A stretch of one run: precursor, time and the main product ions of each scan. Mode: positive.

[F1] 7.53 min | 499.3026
[
155.071, 73
161.131, 116
165.087, 99
170.078, 80
173.082, 68
177.040, 61
179.072, 86
181.117, 101
182.123, 87
184.078, 71
197.076, 77
208.130, 132
236.128, 142
311.314, 94
390.197, 69
447.785, 61
466.303, 82
499.305, 1000
]

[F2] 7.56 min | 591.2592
[
223.107, 29
234.148, 24
277.144, 23
280.162, 36
418.226, 23
460.232, 32
473.235, 21
474.263, 48
487.249, 43
488.267, 24
530.360, 36
531.246, 128
532.239, 128
533.247, 34
533.287, 23
534.265, 33
563.290, 23
591.264, 1000
]

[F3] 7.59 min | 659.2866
[
122.973, 100
161.096, 64
185.098, 78
206.113, 91
206.186, 96
301.114, 82
317.209, 68
321.178, 88
343.084, 70
389.796, 82
413.294, 64
415.182, 96
504.319, 81
525.174, 69
590.386, 80
655.611, 76
657.714, 85
659.289, 1000
]

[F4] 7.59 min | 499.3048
[
107.053, 112
119.084, 139
162.115, 124
163.110, 92
167.104, 111
172.112, 85
178.121, 86
190.125, 241
201.124, 113
208.129, 82
218.125, 86
219.125, 92
236.115, 103
264.177, 100
279.008, 99
346.987, 104
496.360, 118
499.304, 1000
]

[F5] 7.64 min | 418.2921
[
108.047, 122
127.070, 90
147.080, 96
165.161, 118
172.959, 126
173.125, 77
189.154, 86
206.117, 51
257.192, 91
267.009, 72
306.136, 76
306.168, 525
307.181, 73
337.199, 99
344.080, 109
374.036, 112
416.228, 77
418.289, 1000
]

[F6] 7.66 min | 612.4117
[
117.093, 90
125.132, 87
158.130, 76
165.087, 97
177.047, 81
191.067, 100
210.076, 121
352.964, 88
389.245, 83
413.154, 102
429.268, 109
511.412, 81
539.238, 290
558.026, 99
588.333, 80
609.275, 79
610.267, 211
612.408, 1000
]

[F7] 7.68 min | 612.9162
[
175.138, 99
233.183, 80
255.162, 95
312.184, 84
331.205, 77
340.206, 95
448.293, 81
458.268, 82
467.305, 90
484.273, 73
485.363, 95
491.291, 97
493.686, 71
533.365, 75
539.140, 72
553.248, 81
556.363, 78
612.915, 1000
]

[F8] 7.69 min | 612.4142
[
97.065, 66
155.065, 93
210.079, 76
232.137, 76
255.083, 75
291.210, 67
357.230, 76
367.980, 58
371.241, 70
398.273, 59
425.379, 73
442.277, 57
452.290, 93
511.401, 60
539.240, 91
549.340, 65
558.012, 141
612.415, 1000
]

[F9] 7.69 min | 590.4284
[
117.090, 1000
118.092, 383
137.103, 383
139.088, 482
164.154, 395
175.145, 332
219.172, 407
244.127, 328
350.261, 364
367.269, 383
403.230, 360
506.340, 379
526.356, 348
530.350, 656
531.279, 447
533.252, 364
539.449, 320
557.337, 344
]

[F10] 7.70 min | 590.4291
[
101.097, 894
115.067, 745
117.092, 915
149.090, 631
175.131, 503
243.130, 652
262.138, 724
263.218, 511
363.281, 759
368.811, 780
419.198, 511
440.301, 539
509.430, 539
528.317, 695
530.353, 1000
531.341, 652
532.411, 603
533.241, 695
]

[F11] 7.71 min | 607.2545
[
180.042, 54
208.056, 51
241.206, 67
277.203, 49
329.164, 54
333.216, 49
376.244, 78
408.182, 98
411.261, 47
475.259, 74
493.285, 66
502.237, 67
531.254, 65
547.222, 115
548.243, 100
559.234, 54
604.401, 86
607.253, 1000
]

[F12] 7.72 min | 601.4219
[
117.087, 302
175.128, 316
194.128, 271
211.169, 252
215.087, 244
221.852, 244
239.090, 218
291.211, 228
389.246, 326
431.256, 448
448.318, 220
487.306, 393
503.276, 302
521.397, 687
541.304, 218
543.379, 1000
544.378, 255
563.375, 438
]

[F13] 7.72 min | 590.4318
[
117.086, 133
234.186, 99
281.140, 187
282.134, 144
306.215, 95
313.216, 203
325.115, 117
331.214, 262
397.286, 100
441.138, 95
470.337, 126
530.364, 112
533.255, 1000
534.248, 238
534.349, 106
547.224, 99
575.489, 109
588.360, 162
]

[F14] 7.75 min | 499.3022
[
151.133, 26
156.999, 27
189.162, 30
233.091, 42
233.113, 24
258.274, 22
290.918, 22
323.033, 26
325.936, 23
335.219, 155
336.228, 45
337.224, 25
338.241, 26
423.275, 44
459.383, 22
496.346, 28
497.383, 31
499.302, 1000
]

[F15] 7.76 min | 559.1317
[
117.019, 819
123.119, 724
139.107, 707
152.145, 664
157.022, 724
177.024, 638
223.049, 715
223.073, 913
224.054, 689
225.005, 698
227.017, 698
286.012, 1000
287.033, 612
294.211, 612
329.197, 681
358.051, 612
485.273, 629
515.307, 715
]

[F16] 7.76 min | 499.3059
[
190.081, 815
209.076, 446
238.120, 859
250.105, 456
306.992, 500
335.221, 576
336.221, 815
340.795, 717
383.210, 1000
442.275, 696
496.398, 337
497.322, 902
497.356, 598
]

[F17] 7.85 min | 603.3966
[
149.129, 366
174.067, 163
206.157, 173
248.167, 157
251.107, 159
273.128, 193
283.244, 199
322.242, 159
325.204, 239
339.226, 227
387.259, 151
438.358, 137
483.329, 143
491.247, 209
501.287, 270
543.391, 139
544.372, 139
603.393, 1000
]

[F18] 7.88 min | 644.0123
[
111.076, 48
121.001, 72
135.078, 47
140.019, 57
171.035, 52
180.125, 48
196.080, 59
201.124, 67
257.190, 44
306.090, 45
391.305, 48
464.285, 51
481.369, 49
641.435, 739
641.584, 47
641.936, 1000
642.442, 200
644.004, 71
]

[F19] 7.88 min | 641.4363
[
97.069, 67
132.124, 54
167.012, 43
171.097, 56
234.182, 70
304.162, 47
321.164, 61
347.257, 52
383.380, 54
387.238, 41
389.247, 52
391.316, 52
429.333, 52
447.310, 52
517.419, 52
564.433, 43
576.313, 52
641.439, 1000
]

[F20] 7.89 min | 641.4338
[
134.100, 41
157.104, 47
171.096, 36
175.136, 36
218.108, 42
245.134, 48
260.201, 36
274.230, 56
314.192, 43
332.124, 40
334.834, 41
338.108, 53
389.264, 44
435.293, 41
447.286, 68
503.319, 44
579.328, 40
641.428, 1000
]

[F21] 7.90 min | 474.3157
[
109.101, 184
123.070, 252
147.116, 135
158.105, 167
173.083, 141
187.142, 135
189.162, 158
250.029, 137
250.060, 246
251.058, 224
267.088, 148
298.215, 190
306.123, 1000
309.215, 132
362.185, 483
362.349, 205
363.191, 242
431.340, 132
]

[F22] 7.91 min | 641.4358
[
171.013, 54
213.229, 56
216.933, 51
222.080, 53
233.174, 93
273.210, 64
287.162, 49
352.182, 49
391.286, 68
447.254, 49
504.311, 57
557.385, 49
599.401, 54
607.264, 66
638.359, 52
638.427, 55
639.319, 57
641.433, 1000
]

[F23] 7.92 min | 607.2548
[
109.101, 100
127.072, 111
207.118, 116
210.118, 88
241.140, 82
305.152, 137
320.185, 118
323.133, 123
410.286, 79
435.187, 107
436.237, 90
513.147, 78
529.225, 76
545.223, 88
547.239, 214
548.234, 230
579.256, 93
607.254, 1000
]

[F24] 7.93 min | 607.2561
[
174.125, 91
220.188, 99
251.176, 129
252.134, 144
262.154, 136
288.124, 89
305.151, 87
409.306, 130
414.144, 102
419.239, 111
496.204, 104
503.259, 89
547.184, 87
547.233, 248
548.258, 224
575.229, 121
605.356, 103
607.253, 1000
]

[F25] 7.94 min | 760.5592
[
121.062, 79
121.103, 90
126.095, 154
133.104, 95
135.120, 162
138.091, 187
179.101, 100
184.072, 1000
187.111, 80
209.191, 147
231.213, 87
272.262, 101
274.241, 83
290.254, 94
291.239, 96
348.298, 116
392.323, 92
702.371, 84
]

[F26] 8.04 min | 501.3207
[
152.068, 29
162.072, 51
164.083, 49
210.182, 31
216.093, 20
217.154, 33
405.285, 32
417.292, 23
440.320, 30
441.318, 26
443.108, 20
457.290, 46
465.330, 20
478.287, 41
479.255, 26
493.294, 58
501.316, 1000
]

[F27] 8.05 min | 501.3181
[
145.057, 25
192.098, 43
313.175, 29
392.283, 27
482.240, 20
482.561, 29
499.280, 39
499.328, 60
501.317, 1000
]

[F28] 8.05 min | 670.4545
[
175.134, 106
186.128, 116
187.075, 67
190.166, 56
259.174, 78
267.248, 56
313.258, 53
369.242, 70
384.242, 56
389.248, 111
423.248, 73
524.866, 90
527.411, 65
617.489, 58
621.969, 66
622.022, 220
622.101, 62
670.455, 1000
]

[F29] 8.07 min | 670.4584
[
142.025, 68
215.146, 65
264.184, 68
273.164, 67
300.293, 63
313.196, 56
343.115, 66
352.288, 61
390.259, 61
391.255, 54
447.245, 57
505.362, 81
574.482, 83
615.395, 55
621.424, 61
622.035, 249
623.052, 76
670.454, 1000
]

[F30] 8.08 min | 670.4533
[
102.087, 72
140.900, 44
167.064, 52
203.088, 65
242.090, 52
393.126, 47
455.119, 49
480.301, 73
547.535, 52
563.377, 61
568.417, 81
569.422, 43
622.043, 95
623.028, 135
627.420, 48
665.261, 45
667.072, 51
670.451, 1000
]

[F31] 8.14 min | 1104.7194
[
209.135, 39
282.277, 67
300.282, 62
326.274, 55
340.778, 45
449.306, 66
450.302, 41
451.321, 44
508.355, 42
509.270, 55
646.613, 83
664.619, 110
665.633, 40
680.661, 81
682.628, 1000
683.636, 394
684.633, 44
863.520, 40
]

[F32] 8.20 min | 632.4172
[
193.088, 142
202.145, 188
211.096, 358
263.146, 159
266.135, 188
280.148, 161
293.171, 289
293.197, 224
308.149, 167
389.287, 142
446.334, 162
463.356, 170
572.346, 149
572.395, 374
573.419, 195
629.412, 386
630.406, 257
632.415, 1000
]

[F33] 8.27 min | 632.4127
[
157.131, 113
223.064, 180
248.128, 400
266.140, 446
266.997, 190
267.141, 182
280.167, 147
286.013, 172
287.011, 138
293.172, 630
294.173, 158
299.058, 270
357.079, 199
359.027, 153
477.314, 185
569.429, 112
575.257, 111
632.419, 1000
]

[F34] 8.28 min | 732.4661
[
105.036, 67
184.071, 180
207.062, 101
260.165, 172
279.173, 107
280.158, 136
288.166, 65
306.168, 281
324.181, 71
388.166, 82
500.288, 97
560.305, 132
620.342, 75
671.464, 64
672.399, 101
672.441, 236
673.437, 192
732.466, 1000
]

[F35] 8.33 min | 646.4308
[
96.041, 126
97.099, 131
214.112, 105
223.099, 134
234.151, 307
235.136, 112
262.141, 193
278.144, 148
280.152, 147
280.212, 103
282.165, 104
285.123, 113
300.117, 116
313.279, 106
474.279, 174
586.411, 123
644.410, 317
646.428, 1000
]

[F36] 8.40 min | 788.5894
[
135.078, 120
138.090, 604
156.099, 162
184.071, 1000
257.222, 188
262.247, 114
273.221, 236
274.226, 121
274.249, 218
275.237, 306
276.240, 140
278.246, 131
290.244, 313
300.288, 248
308.260, 163
438.357, 154
590.512, 113
608.521, 134
]

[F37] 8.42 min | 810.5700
[
185.042, 136
201.036, 975
202.042, 206
203.048, 468
312.115, 246
313.123, 186
348.290, 354
349.294, 176
418.329, 533
432.342, 293
474.359, 190
582.354, 337
610.386, 306
611.401, 211
640.399, 291
792.564, 156
793.560, 164
810.573, 1000
]

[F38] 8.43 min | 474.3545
[
143.086, 44
151.070, 56
167.073, 35
178.966, 35
189.161, 44
216.154, 49
233.098, 56
236.179, 46
249.037, 34
250.102, 45
361.223, 35
362.181, 35
362.227, 497
362.311, 38
363.238, 100
363.290, 33
413.263, 40
474.353, 1000
]

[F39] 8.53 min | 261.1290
[
152.992, 51
182.089, 118
198.016, 107
220.152, 169
225.877, 125
261.130, 1000
]

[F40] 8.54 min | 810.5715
[
184.072, 69
201.092, 37
348.287, 59
384.162, 55
507.277, 47
532.425, 34
614.508, 34
626.388, 49
640.388, 48
651.512, 46
666.416, 1000
667.418, 398
668.423, 98
778.561, 50
779.532, 54
792.552, 167
793.557, 66
810.572, 347
]

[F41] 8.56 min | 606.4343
[
149.095, 547
177.086, 344
190.117, 204
201.128, 286
217.119, 344
235.131, 355
258.146, 640
276.159, 1000
277.159, 258
295.171, 286
322.163, 785
336.178, 684
382.191, 393
383.183, 227
434.282, 721
435.290, 425
448.313, 233
606.435, 545
]

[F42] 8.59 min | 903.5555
[
190.133, 144
226.011, 147
265.117, 136
326.093, 135
503.245, 190
537.250, 247
538.265, 533
547.255, 166
567.242, 138
583.280, 184
607.253, 196
624.265, 157
625.260, 1000
626.275, 185
816.588, 161
886.561, 281
900.608, 176
903.558, 979
]

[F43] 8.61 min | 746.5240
[
123.119, 270
161.131, 199
175.134, 274
177.124, 211
184.073, 1000
220.870, 225
233.172, 378
393.185, 250
448.281, 250
505.340, 251
601.516, 261
602.514, 217
603.551, 471
604.547, 296
605.552, 580
605.598, 264
679.470, 237
683.499, 215
]

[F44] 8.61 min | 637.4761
[
145.027, 407
177.054, 1000
178.058, 245
223.138, 208
251.142, 253
252.141, 128
269.146, 241
311.152, 111
335.195, 176
353.201, 191
363.261, 193
381.275, 463
382.276, 142
423.284, 168
441.303, 105
465.359, 141
577.460, 105
634.433, 102
]

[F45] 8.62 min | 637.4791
[
145.028, 229
177.054, 1000
178.060, 253
223.144, 409
251.139, 228
269.150, 367
312.161, 182
329.175, 143
363.257, 384
364.271, 160
381.274, 459
395.290, 218
423.287, 181
441.292, 189
465.326, 429
525.353, 161
554.432, 191
577.448, 275
]

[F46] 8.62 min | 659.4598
[
176.111, 89
179.110, 69
239.087, 83
246.145, 76
269.146, 64
270.151, 70
331.194, 68
353.218, 193
357.243, 87
381.278, 83
393.157, 65
443.331, 157
465.327, 145
487.323, 170
547.340, 311
599.449, 154
657.435, 543
659.462, 1000
]

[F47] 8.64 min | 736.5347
[
129.067, 104
152.071, 98
167.066, 98
184.073, 113
239.234, 100
257.230, 91
270.185, 78
273.262, 96
284.184, 79
298.138, 86
334.169, 103
339.304, 103
417.282, 100
436.243, 77
503.297, 118
537.503, 81
539.399, 81
736.535, 1000
]

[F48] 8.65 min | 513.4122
[
109.014, 120
173.135, 108
196.054, 75
223.164, 79
245.186, 66
261.185, 87
309.201, 65
318.287, 73
373.796, 70
406.766, 65
429.315, 100
434.324, 55
451.161, 63
463.490, 53
484.426, 70
494.427, 64
506.538, 44
513.409, 1000
]

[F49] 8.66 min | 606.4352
[
189.115, 56
197.056, 58
217.121, 104
235.132, 76
276.159, 207
276.215, 48
277.164, 76
304.150, 180
322.166, 1000
323.162, 123
382.193, 71
388.284, 69
434.297, 102
435.292, 72
494.305, 50
532.441, 54
547.432, 57
550.307, 48
]

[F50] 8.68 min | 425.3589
[
97.099, 208
119.068, 128
120.041, 91
121.042, 114
135.116, 200
136.124, 140
137.137, 121
145.031, 101
168.103, 112
185.156, 109
187.147, 101
189.163, 94
217.152, 91
251.177, 123
315.108, 95
364.282, 94
380.321, 91
425.354, 1000
]

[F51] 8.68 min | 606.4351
[
189.123, 58
192.062, 64
217.118, 108
235.127, 99
258.150, 83
276.155, 252
280.176, 49
304.151, 346
322.162, 1000
323.173, 204
388.284, 88
389.284, 66
416.283, 62
417.286, 53
434.291, 275
435.275, 75
546.418, 74
606.438, 67
]

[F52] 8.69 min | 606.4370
[
147.044, 35
180.108, 33
217.128, 40
235.133, 69
258.152, 112
262.139, 39
276.158, 246
277.160, 78
304.152, 307
305.157, 47
322.111, 35
322.164, 1000
323.167, 201
388.290, 59
434.292, 154
435.291, 62
546.417, 58
606.440, 59
]

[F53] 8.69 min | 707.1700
[
105.073, 74
184.070, 68
198.996, 65
223.063, 108
225.057, 150
242.200, 99
275.237, 65
283.048, 85
298.079, 66
301.063, 74
355.078, 92
356.070, 121
357.065, 74
359.024, 69
371.109, 93
375.104, 61
687.494, 64
707.169, 1000
]

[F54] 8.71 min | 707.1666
[
169.098, 136
174.075, 150
182.968, 185
223.059, 185
223.148, 164
301.059, 238
302.063, 150
303.238, 187
327.076, 162
340.060, 158
342.033, 146
357.069, 273
358.074, 203
413.375, 144
427.124, 166
563.492, 168
619.332, 207
707.167, 1000
]

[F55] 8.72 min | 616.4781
[
149.060, 452
193.088, 190
195.065, 196
213.075, 911
225.178, 318
273.173, 243
294.123, 257
295.046, 187
303.090, 279
338.793, 176
377.308, 196
411.273, 302
451.354, 207
508.314, 187
560.419, 243
588.286, 184
614.548, 209
616.486, 1000
]

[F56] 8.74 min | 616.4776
[
95.079, 590
131.081, 511
168.074, 576
195.068, 741
201.091, 597
211.060, 561
211.145, 547
249.108, 533
265.168, 849
293.115, 547
303.101, 540
345.214, 1000
393.974, 698
401.366, 518
477.998, 647
540.008, 943
557.981, 511
616.473, 698
]

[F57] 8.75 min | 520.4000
[
149.093, 88
181.117, 58
190.119, 91
191.107, 146
198.124, 62
208.056, 61
209.122, 95
225.033, 61
231.135, 56
232.136, 186
237.106, 58
240.185, 58
250.141, 1000
251.146, 166
278.138, 198
296.149, 439
408.270, 208
520.401, 361
]

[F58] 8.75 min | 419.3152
[
117.035, 94
145.030, 375
147.046, 43
149.017, 62
149.061, 108
157.105, 50
159.113, 33
163.039, 43
177.054, 1000
178.054, 150
180.039, 30
195.074, 30
195.089, 31
359.292, 39
379.188, 33
]

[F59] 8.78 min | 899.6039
[
113.135, 44
157.846, 43
219.174, 1000
220.174, 71
334.160, 45
537.255, 41
538.262, 68
565.225, 53
565.253, 83
581.278, 57
607.242, 48
624.268, 40
625.261, 149
626.266, 36
681.441, 67
732.428, 37
733.477, 40
899.604, 809
]

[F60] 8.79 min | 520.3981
[
145.028, 62
149.094, 109
163.112, 69
173.092, 53
191.105, 196
192.107, 53
208.132, 50
209.117, 73
232.134, 67
250.143, 1000
251.143, 141
278.137, 60
296.151, 84
297.156, 63
408.271, 61
]

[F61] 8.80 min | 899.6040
[
129.065, 97
154.966, 102
176.078, 86
219.173, 1000
220.178, 182
231.051, 119
253.103, 86
410.194, 86
421.305, 85
491.184, 95
503.248, 169
537.251, 86
539.230, 92
565.245, 195
581.282, 134
607.237, 90
625.267, 615
681.424, 137
]

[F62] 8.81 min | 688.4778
[
150.122, 30
251.095, 111
290.144, 40
305.171, 111
308.150, 105
309.149, 35
404.210, 35
516.335, 115
517.345, 35
518.317, 32
572.386, 61
576.331, 60
577.365, 34
628.454, 292
629.462, 184
630.466, 88
686.463, 132
688.477, 1000
]

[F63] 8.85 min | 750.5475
[
111.075, 190
119.091, 190
125.095, 200
163.103, 156
214.123, 196
269.071, 157
274.108, 152
287.152, 194
308.150, 146
315.100, 165
318.129, 139
331.125, 154
408.306, 223
410.128, 156
454.283, 178
458.273, 170
602.442, 216
750.537, 1000
]

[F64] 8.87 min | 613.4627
[
119.085, 229
145.101, 297
149.053, 337
150.066, 226
151.073, 569
167.068, 229
169.045, 409
179.033, 471
179.069, 208
195.065, 1000
196.052, 190
211.054, 299
221.043, 835
222.043, 204
223.058, 503
239.052, 297
240.061, 305
241.073, 481
]

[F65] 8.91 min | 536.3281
[
141.159, 182
177.049, 209
201.861, 159
253.042, 674
254.044, 179
282.283, 356
285.025, 191
309.104, 1000
336.811, 202
364.182, 166
365.170, 876
366.168, 526
383.183, 219
421.230, 285
422.244, 179
475.276, 186
497.275, 313
534.483, 156
]

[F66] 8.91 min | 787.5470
[
184.073, 1000
185.077, 137
188.042, 65
190.906, 68
207.011, 52
232.133, 55
247.258, 62
271.204, 63
279.133, 59
418.990, 53
449.169, 77
476.317, 54
610.508, 59
681.636, 54
728.522, 77
779.871, 59
785.491, 68
787.553, 304
]

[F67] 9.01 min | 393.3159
[
124.118, 111
149.029, 211
156.082, 105
159.114, 77
159.133, 116
174.089, 94
197.127, 93
201.126, 131
207.111, 82
215.136, 180
224.167, 134
239.147, 86
253.161, 160
267.173, 86
268.179, 1000
269.194, 348
306.243, 82
393.314, 510
]

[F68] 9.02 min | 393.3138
[
107.085, 137
142.077, 115
149.021, 174
171.119, 74
176.113, 68
189.128, 111
197.134, 87
199.107, 153
227.144, 101
227.181, 73
229.175, 77
240.155, 92
251.176, 79
253.161, 252
267.166, 96
268.184, 1000
269.187, 321
393.317, 863
]

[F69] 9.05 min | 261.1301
[
139.085, 105
163.038, 93
167.082, 122
185.107, 121
216.120, 100
218.156, 112
237.120, 75
240.259, 40
261.127, 1000
]

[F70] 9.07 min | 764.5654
[
158.037, 28
178.051, 38
184.072, 104
199.145, 24
204.056, 24
265.253, 39
279.264, 25
305.148, 31
323.163, 31
325.264, 31
337.153, 25
407.361, 23
481.314, 23
576.499, 26
579.560, 24
674.293, 25
705.518, 31
764.558, 1000
]

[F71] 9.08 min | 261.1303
[
161.130, 101
168.039, 84
179.092, 35
202.091, 82
214.008, 90
261.130, 1000
]

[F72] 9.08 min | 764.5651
[
136.072, 53
184.074, 128
203.142, 53
220.148, 63
270.115, 57
317.218, 58
433.254, 78
486.169, 55
489.178, 63
490.148, 54
575.492, 66
593.421, 86
594.727, 68
603.534, 166
648.470, 60
745.548, 55
761.531, 90
764.567, 1000
]

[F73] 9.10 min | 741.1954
[
121.098, 301
149.047, 341
221.081, 411
225.053, 356
233.221, 284
239.093, 625
262.250, 813
276.268, 968
277.269, 376
281.049, 666
282.055, 408
285.020, 268
299.062, 1000
300.061, 286
341.018, 732
342.016, 341
359.030, 348
415.031, 394
]

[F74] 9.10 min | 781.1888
[
136.079, 186
184.070, 184
208.031, 138
282.064, 153
285.999, 136
299.057, 266
301.070, 217
302.132, 217
305.193, 169
355.070, 177
356.070, 271
359.027, 209
365.172, 146
372.101, 271
431.089, 180
507.433, 138
777.566, 159
781.190, 1000
]

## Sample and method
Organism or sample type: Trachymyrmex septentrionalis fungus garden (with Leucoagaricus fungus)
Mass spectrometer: maXis
Study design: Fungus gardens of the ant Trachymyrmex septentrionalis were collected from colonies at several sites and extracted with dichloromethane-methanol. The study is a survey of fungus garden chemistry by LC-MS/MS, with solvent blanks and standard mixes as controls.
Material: fungus garden
Latitude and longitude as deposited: 30.34 N, 84.25 W
Setting: Florida (colony collection site)
Extract: dichloromethane-methanol 2:1
Method: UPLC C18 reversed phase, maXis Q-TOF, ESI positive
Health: healthy
Dataset: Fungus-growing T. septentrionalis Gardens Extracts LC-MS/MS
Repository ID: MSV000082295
